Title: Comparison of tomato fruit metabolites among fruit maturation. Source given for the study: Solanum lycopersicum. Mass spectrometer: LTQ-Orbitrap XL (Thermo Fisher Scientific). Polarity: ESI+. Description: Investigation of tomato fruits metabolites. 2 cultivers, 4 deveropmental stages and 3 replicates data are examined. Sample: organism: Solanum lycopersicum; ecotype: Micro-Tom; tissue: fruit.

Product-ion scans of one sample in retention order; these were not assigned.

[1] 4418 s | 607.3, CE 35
(606.8 100)

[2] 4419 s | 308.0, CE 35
(249.8 100)
(262.0 33)
(266.9 37)
(289.7 35)

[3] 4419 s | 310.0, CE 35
(171.9 4)
(221.2 21)
(267.9 100)
(268.9 33)
(282.8 12)
(288.9 20)
(289.8 4)
(291.7 55)

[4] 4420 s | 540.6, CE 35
(522.8 5)
(534.6 100)

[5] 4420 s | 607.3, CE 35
(606.9 100)

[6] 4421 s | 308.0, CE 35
(229.8 49)
(253.9 62)
(266.7 30)
(280.7 20)
(288.8 13)
(289.9 100)
(290.7 25)

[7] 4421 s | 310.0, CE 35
(250.9 31)
(259.0 20)
(273.9 16)
(283.3 16)
(288.7 51)
(291.8 36)
(298.3 100)
(305.8 19)

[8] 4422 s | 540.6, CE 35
(522.7 6)
(534.6 100)

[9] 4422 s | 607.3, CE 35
(606.8 100)

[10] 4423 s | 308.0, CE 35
(165.1 34)
(249.7 100)
(298.7 92)

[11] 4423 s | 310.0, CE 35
(222.8 14)
(247.8 36)
(281.7 100)
(292.8 38)
(307.8 24)

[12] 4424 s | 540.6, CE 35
(522.6 5)
(534.6 100)

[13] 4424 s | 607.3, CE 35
(606.9 100)

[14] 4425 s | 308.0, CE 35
(243.9 23)
(272.7 15)
(278.3 84)
(279.8 30)
(280.9 100)

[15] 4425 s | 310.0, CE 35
(137.8 21)
(145.8 13)
(267.7 43)
(281.7 100)
(291.9 39)
(307.8 49)

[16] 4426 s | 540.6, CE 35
(522.8 4)
(534.6 100)

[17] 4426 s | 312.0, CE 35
(215.0 1)
(263.7 1)
(270.2 1)
(311.6 100)

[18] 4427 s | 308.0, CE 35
(278.1 18)
(280.9 100)
(289.9 72)

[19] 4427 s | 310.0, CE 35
(169.9 30)
(267.7 100)
(269.0 37)
(281.8 63)
(288.9 25)
(289.8 10)

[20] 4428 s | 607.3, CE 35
(606.9 100)

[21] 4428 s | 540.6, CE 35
(534.6 100)

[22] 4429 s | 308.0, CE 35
(265.0 24)
(265.7 32)
(271.2 56)
(289.8 100)
(305.9 30)

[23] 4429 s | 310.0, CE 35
(151.9 8)
(220.8 23)
(250.0 6)
(268.8 41)
(289.8 46)
(291.7 100)
(292.8 19)
(300.3 44)
(308.0 21)

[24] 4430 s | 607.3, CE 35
(606.9 100)

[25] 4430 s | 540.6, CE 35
(534.6 100)
(535.4 7)

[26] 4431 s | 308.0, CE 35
(279.7 28)
(293.8 100)

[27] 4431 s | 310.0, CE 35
(251.7 91)
(268.0 100)
(281.8 23)
(301.8 14)

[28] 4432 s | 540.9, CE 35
(534.7 100)
(540.9 5)

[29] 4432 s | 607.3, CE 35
(606.9 100)

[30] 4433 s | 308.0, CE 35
(272.0 17)
(272.7 26)
(280.0 34)
(280.8 18)
(287.8 11)
(288.9 15)
(289.8 100)

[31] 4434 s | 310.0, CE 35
(282.3 100)
(289.0 57)
(307.7 46)

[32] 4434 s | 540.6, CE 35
(522.6 5)
(534.7 100)

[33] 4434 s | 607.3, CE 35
(606.9 100)

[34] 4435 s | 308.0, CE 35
(244.7 93)
(266.7 100)
(291.0 40)

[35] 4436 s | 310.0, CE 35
(252.7 49)
(257.3 20)
(263.0 21)
(267.8 47)
(268.8 21)
(281.9 55)
(290.8 59)
(292.3 46)
(297.7 36)
(301.3 100)

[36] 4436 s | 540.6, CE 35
(522.6 5)
(534.7 100)

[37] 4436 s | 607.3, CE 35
(606.9 100)

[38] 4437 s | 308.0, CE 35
(266.3 45)
(272.3 16)
(276.0 15)
(289.7 26)
(290.8 100)

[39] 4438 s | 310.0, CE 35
(227.8 20)
(251.8 22)
(267.3 30)
(268.1 5)
(282.9 23)
(288.8 37)
(292.0 100)
(298.1 15)

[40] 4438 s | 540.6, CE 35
(522.7 5)
(534.6 100)
(535.8 4)

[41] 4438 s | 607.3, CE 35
(606.9 100)

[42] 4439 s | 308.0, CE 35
(277.7 1)
(280.9 1)
(290.0 1)
(290.8 1)
(307.6 100)

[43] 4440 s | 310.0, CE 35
(237.8 7)
(249.7 29)
(279.8 16)
(291.8 100)
(292.7 15)

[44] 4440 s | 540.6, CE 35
(522.8 6)
(534.6 100)

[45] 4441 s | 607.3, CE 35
(606.8 100)

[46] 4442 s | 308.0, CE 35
(139.0 31)
(279.7 100)
(280.8 78)
(289.8 80)

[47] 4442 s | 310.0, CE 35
(250.3 12)
(265.7 10)
(267.8 65)
(282.7 49)
(289.3 34)
(291.8 100)
(292.8 56)

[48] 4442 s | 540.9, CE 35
(534.7 100)

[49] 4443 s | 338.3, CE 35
(337.9 100)

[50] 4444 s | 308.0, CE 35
(261.8 54)
(279.7 98)
(289.3 100)
(290.8 9)

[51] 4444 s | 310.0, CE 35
(291.8 96)
(292.7 100)

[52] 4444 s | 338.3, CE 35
(337.8 100)

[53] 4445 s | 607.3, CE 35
(606.8 100)

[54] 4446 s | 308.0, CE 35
(234.9 72)
(265.3 100)
(280.7 90)

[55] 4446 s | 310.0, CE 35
(165.8 39)
(251.9 100)
(268.7 82)
(272.8 25)
(274.8 29)
(282.8 25)
(283.7 48)
(293.0 24)
(300.7 15)

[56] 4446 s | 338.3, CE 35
(337.9 100)

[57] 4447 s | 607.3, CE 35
(606.9 100)

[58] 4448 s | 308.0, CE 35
(243.8 36)
(244.8 29)
(265.1 51)
(265.8 82)
(278.3 17)
(285.7 59)
(287.7 100)

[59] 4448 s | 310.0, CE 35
(176.8 16)
(221.8 49)
(249.8 21)
(251.9 29)
(292.0 100)
(292.9 25)
(307.3 19)

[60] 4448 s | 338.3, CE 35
(337.9 100)

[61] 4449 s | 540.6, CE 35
(522.7 5)
(534.6 100)

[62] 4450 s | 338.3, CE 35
(337.8 100)

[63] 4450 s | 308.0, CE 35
(279.8 28)
(280.8 16)
(289.8 100)

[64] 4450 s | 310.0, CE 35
(268.7 100)
(274.9 57)
(281.3 99)
(292.9 87)

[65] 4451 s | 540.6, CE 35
(522.7 5)
(534.7 100)

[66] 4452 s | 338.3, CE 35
(337.9 100)
(338.8 4)

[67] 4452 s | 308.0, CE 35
(265.7 100)
(266.7 77)
(280.9 41)
(291.2 33)

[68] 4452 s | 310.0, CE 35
(171.8 13)
(267.7 8)
(292.0 100)
(301.2 92)

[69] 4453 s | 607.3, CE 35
(606.8 100)

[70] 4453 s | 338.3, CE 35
(337.9 100)

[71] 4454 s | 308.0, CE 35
(272.7 47)
(281.9 35)
(287.0 63)
(289.9 37)
(290.8 100)

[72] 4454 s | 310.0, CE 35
(251.8 20)
(281.8 67)
(289.0 68)
(291.8 100)

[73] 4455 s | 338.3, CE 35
(337.9 100)

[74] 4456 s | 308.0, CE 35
(209.8 9)
(254.8 20)
(266.9 34)
(272.2 18)
(279.9 100)
(287.7 89)
(289.8 51)
(290.8 32)

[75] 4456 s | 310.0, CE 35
(251.7 32)
(264.9 100)
(282.9 20)

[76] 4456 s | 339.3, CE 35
(338.9 100)
(339.8 4)

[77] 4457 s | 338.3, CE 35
(337.9 100)

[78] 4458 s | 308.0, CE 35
(192.0 16)
(278.9 23)
(279.7 100)
(290.1 29)
(290.9 31)
(291.7 13)

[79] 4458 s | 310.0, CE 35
(269.0 8)
(282.0 14)
(291.8 100)
(308.3 58)

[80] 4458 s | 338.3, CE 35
(123.7 8)
(212.2 13)
(222.6 13)
(278.5 6)
(280.7 16)
(283.2 11)
(292.9 7)
(297.5 7)
(318.9 14)
(320.8 100)
(322.0 85)
(323.0 21)
(330.3 12)

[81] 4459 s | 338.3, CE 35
(337.9 100)

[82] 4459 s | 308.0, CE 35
(98.9 13)
(266.7 58)
(290.2 100)

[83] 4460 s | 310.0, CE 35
(250.1 38)
(252.0 80)
(281.9 25)
(282.9 26)
(288.9 20)
(291.8 100)

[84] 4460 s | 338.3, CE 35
(212.6 15)
(255.0 5)
(278.8 6)
(280.7 12)
(283.1 5)
(298.6 15)
(303.5 14)
(308.7 8)
(310.8 13)
(319.7 7)
(320.7 100)
(321.9 94)
(322.5 7)
(326.8 20)

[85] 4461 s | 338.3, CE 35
(337.8 100)

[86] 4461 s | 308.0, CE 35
(249.9 15)
(289.7 100)
(291.1 46)

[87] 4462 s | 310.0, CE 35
(281.7 23)
(288.8 32)
(291.8 100)
(292.9 28)

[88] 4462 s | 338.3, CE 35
(236.9 7)
(252.9 4)
(259.2 7)
(266.7 4)
(280.5 10)
(297.7 9)
(302.6 19)
(303.9 8)
(315.4 12)
(318.2 11)
(320.7 100)
(321.8 51)
(322.9 33)
(330.2 8)

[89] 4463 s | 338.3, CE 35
(337.9 100)

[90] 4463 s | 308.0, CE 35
(183.8 37)
(265.8 27)
(266.7 100)
(290.2 91)
(299.0 31)

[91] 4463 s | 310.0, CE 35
(171.8 11)
(267.8 15)
(282.9 7)
(291.9 100)
(295.1 11)
